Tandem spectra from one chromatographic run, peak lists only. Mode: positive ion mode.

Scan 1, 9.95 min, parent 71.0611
53.4587:2 54.0346:38 56.0502:4 68.8858:2 71.0610:100

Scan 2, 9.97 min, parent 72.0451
53.0394:4 54.0346:4 55.0186:11 55.0550:100 56.0502:8 57.0580:39 70.0657:4 72.0450:53

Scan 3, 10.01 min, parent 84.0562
56.0502:54 57.0535:100 84.0563:61

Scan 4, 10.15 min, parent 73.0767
56.0502:53 56.0583:7 73.0766:100

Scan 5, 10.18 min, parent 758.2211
73.0474:47 91.0577:95 114.0736:36 149.0445:23 167.0553:45 221.0838:12 225.0423:34 227.0212:5 239.0944:25 266.9991:14 268.9777:8 281.0507:16 283.0289:20 285.0089:9 299.0611:100 322.0762:7 344.9760:22 355.0708:22 359.0280:27 415.0355:13 429.0876:17 503.1062:13

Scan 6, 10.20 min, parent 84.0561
56.0502:53 57.0535:100 67.0297:4 67.0548:4 84.0563:69

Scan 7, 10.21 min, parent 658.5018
51.9971:1 74.9259:1 97.0209:1 102.8571:1 140.8273:1 304.1143:1 322.1252:2 416.2413:1 434.2503:14 446.9334:1 546.3777:12 658.5009:100

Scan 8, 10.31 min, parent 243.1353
68.0501:6 120.0558:11 134.0715:9 161.0822:100 179.0924:31 202.1086:81 220.1185:40 243.1339:52

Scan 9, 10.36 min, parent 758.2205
73.0473:40 91.0577:83 114.0735:30 149.0448:24 167.0553:40 190.0713:7 221.0845:9 225.0426:28 227.0220:6 239.0948:22 266.9986:10 268.9778:6 281.0506:12 283.0300:15 285.0086:10 299.0611:100 344.9755:18 355.0692:18 359.0280:29 415.0359:14 429.0882:20 503.1072:14

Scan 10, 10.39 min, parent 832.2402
73.0474:48 91.0578:100 114.0735:37 149.0449:23 167.0554:43 221.0846:17 225.0427:34 227.0208:5 239.0947:39 266.9977:13 268.9784:14 281.0500:11 283.0299:14 285.0089:31 299.0613:72 344.9750:16 355.0693:91 359.0287:17 373.0808:7 415.0359:11 418.9945:8 429.0883:12

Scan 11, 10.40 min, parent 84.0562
56.0502:53 57.0535:100 67.0296:5 84.0563:71

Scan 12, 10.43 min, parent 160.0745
92.0371:7 93.0451:19 119.0479:16 119.0608:7 120.0558:100 133.0635:29 138.0661:73 160.0741:57

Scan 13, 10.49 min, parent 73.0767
56.0502:64 73.0766:100

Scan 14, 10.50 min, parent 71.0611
54.0346:39 66.4668:2 71.0609:100

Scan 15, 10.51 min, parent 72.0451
54.0345:4 55.0186:15 55.0550:100 56.0502:7 57.0580:39 70.0657:6 72.0449:44

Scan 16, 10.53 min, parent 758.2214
73.0474:52 91.0578:98 114.0736:34 149.0449:31 167.0554:51 190.0712:8 221.0841:12 225.0427:35 239.0946:28 266.9982:13 281.0505:16 283.0300:15 285.0093:11 299.0612:100 322.0768:9 342.9979:7 344.9757:20 355.0693:21 359.0278:37 415.0360:18 429.0883:24 503.1070:14

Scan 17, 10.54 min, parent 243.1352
71.0750:8 71.0785:12 85.9981:6 93.0456:7 111.0310:6 112.0807:6 120.0558:12 134.0719:7 150.1030:5 161.0824:54 163.0983:9 179.0930:26 202.1094:100 216.1236:7 220.1194:54 236.2592:5 243.1352:38

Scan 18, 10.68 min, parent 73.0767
56.0502:60 71.0545:2 73.0766:100

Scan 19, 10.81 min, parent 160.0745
93.0452:27 119.0479:22 119.0608:12 120.0557:100 133.0638:29 133.0755:10 138.0661:71 160.0742:68

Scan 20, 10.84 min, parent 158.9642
66.0346:13 90.9771:100 118.0402:12 132.0557:8

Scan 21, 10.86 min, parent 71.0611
54.0346:35 56.0501:3 56.6908:2 71.0610:100

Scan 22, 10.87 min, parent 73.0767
56.0502:68 73.0766:100

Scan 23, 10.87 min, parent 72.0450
55.0186:21 55.0550:100 56.0502:9 57.0580:40 70.0656:6 72.0450:44

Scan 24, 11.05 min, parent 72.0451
55.0186:23 55.0550:100 56.0502:10 57.0580:41 70.0657:5 72.0450:47

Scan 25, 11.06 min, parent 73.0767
56.0502:67 71.2850:3 73.0766:100

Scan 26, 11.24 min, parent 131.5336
86.0968:100

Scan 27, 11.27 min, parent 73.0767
56.0502:77 73.0766:100

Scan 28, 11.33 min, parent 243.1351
55.0272:5 106.9510:7 120.0554:9 134.0704:10 141.8181:5 160.0865:7 161.0816:100 179.0928:26 202.1084:73 220.1190:68 243.1380:59

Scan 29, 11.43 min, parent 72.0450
55.0186:19 55.0550:100 56.0501:6 57.0580:39 70.0657:6 72.0449:34

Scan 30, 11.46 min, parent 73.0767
56.0502:78 73.0765:100

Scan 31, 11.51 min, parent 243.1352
62.9181:4 93.0449:7 106.9503:7 120.0560:23 124.0872:6 134.0713:6 161.0822:100 175.0979:7 179.0925:28 202.1090:72 220.1189:42 243.1345:45

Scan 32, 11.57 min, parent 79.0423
52.0189:100 66.0344:4 79.0422:13

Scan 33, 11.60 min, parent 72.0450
53.0393:4 55.0186:26 55.0550:100 56.0502:7 57.0580:40 70.0658:6 72.0450:47

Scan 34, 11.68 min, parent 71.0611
54.0345:32 56.0502:2 60.5054:1 71.0609:100

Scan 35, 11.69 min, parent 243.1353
93.0454:8 106.9504:8 120.0559:30 134.0717:9 161.0823:100 179.0924:13 202.1089:70 220.1199:49 237.1293:6 243.1356:35

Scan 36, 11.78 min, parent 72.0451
55.0186:28 55.0550:100 56.0502:8 57.0580:42 70.0657:4 72.0450:48

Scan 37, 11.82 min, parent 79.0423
52.0190:100 79.0422:13

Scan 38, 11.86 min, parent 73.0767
56.0502:91 73.0766:100

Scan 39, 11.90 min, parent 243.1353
50.9269:5 68.0500:8 97.0928:6 120.0559:27 122.0716:8 122.1192:6 134.0713:7 136.0863:9 161.0821:93 175.0982:11 179.0934:10 185.0811:10 202.1085:100 220.1195:30 243.1383:77

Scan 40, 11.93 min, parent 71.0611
54.0346:36 66.5198:2 71.0610:100

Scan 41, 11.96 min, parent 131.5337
58.0657:5 72.0814:4 85.0766:5 86.0969:100 91.0294:7 105.0449:5

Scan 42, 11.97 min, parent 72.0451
53.0393:4 55.0186:17 55.0550:100 56.0502:7 57.0580:42 70.0657:5 72.0450:39

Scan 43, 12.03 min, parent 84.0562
56.0502:37 57.0536:68 84.0563:100

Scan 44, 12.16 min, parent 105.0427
60.9584:100 63.9292:10 81.0147:14 93.0243:10 105.0448:9

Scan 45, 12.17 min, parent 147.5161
64.9278:56 84.9602:5 105.9538:11 107.0606:5 123.9644:100 124.0149:41 124.9679:9 142.0252:4

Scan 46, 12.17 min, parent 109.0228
70.9424:5 74.9982:5 77.0015:12 86.0068:100 95.0120:12 98.0136:11 109.0225:5

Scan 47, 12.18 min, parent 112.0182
88.0047:7 89.0023:100 98.0076:60 112.0180:9

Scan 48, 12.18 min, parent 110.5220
72.9377:8 77.9993:15 87.0045:100 88.0046:17 96.0097:10 97.0099:9

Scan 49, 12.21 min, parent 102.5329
56.9655:100 70.0132:9 79.0185:35 88.0235:14

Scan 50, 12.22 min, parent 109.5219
77.9992:12 87.0044:100 96.0097:12

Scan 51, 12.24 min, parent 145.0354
62.9297:41 103.9558:14 121.9662:100 122.0193:34 145.0352:6

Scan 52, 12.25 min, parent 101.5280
56.9655:100 70.0131:20 79.0183:50 88.0235:12

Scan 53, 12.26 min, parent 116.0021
56.9655:43 67.9355:36 70.0657:100 72.9377:7 74.9381:38 92.9484:17

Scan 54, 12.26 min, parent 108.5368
70.9423:4 77.0016:13 86.0068:100 95.0120:15

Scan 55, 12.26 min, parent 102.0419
56.9655:100 70.0130:15 79.0184:44 88.0235:24

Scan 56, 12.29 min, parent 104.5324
60.9584:100 72.0096:9 81.0148:37 90.0199:18

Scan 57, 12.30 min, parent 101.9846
56.9655:100 70.0132:10 79.0184:43 88.0235:21

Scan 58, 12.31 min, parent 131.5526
78.9975:5 80.9931:5 86.0968:7 97.0079:13 99.0036:50 122.0193:100

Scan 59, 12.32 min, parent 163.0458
84.9601:9 116.9663:5 122.0192:7 138.0341:7 139.9821:9 140.0297:100 163.0457:60

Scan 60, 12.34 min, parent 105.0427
56.9656:5 60.9584:100 81.0147:10 95.0494:5 105.0451:10

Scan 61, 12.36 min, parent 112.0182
56.9656:18 61.0405:5 70.9421:8 77.0134:15 88.0047:5 89.0023:100 97.0098:6 98.0076:68 112.0183:4

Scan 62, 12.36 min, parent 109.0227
56.9655:7 67.0548:5 70.9423:5 71.9409:5 74.9981:6 77.0016:15 86.0068:100 95.0121:14 98.0138:17 109.0227:8

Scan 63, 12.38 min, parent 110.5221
56.9655:8 72.9376:7 77.9992:13 87.0045:100 88.0046:25 88.0235:6 90.9480:4 96.0096:12 97.0098:12

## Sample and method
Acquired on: Q Exactive Plus
Run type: blank
Method: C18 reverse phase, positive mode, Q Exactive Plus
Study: Universtiy of Oklahoma USA soils 2019
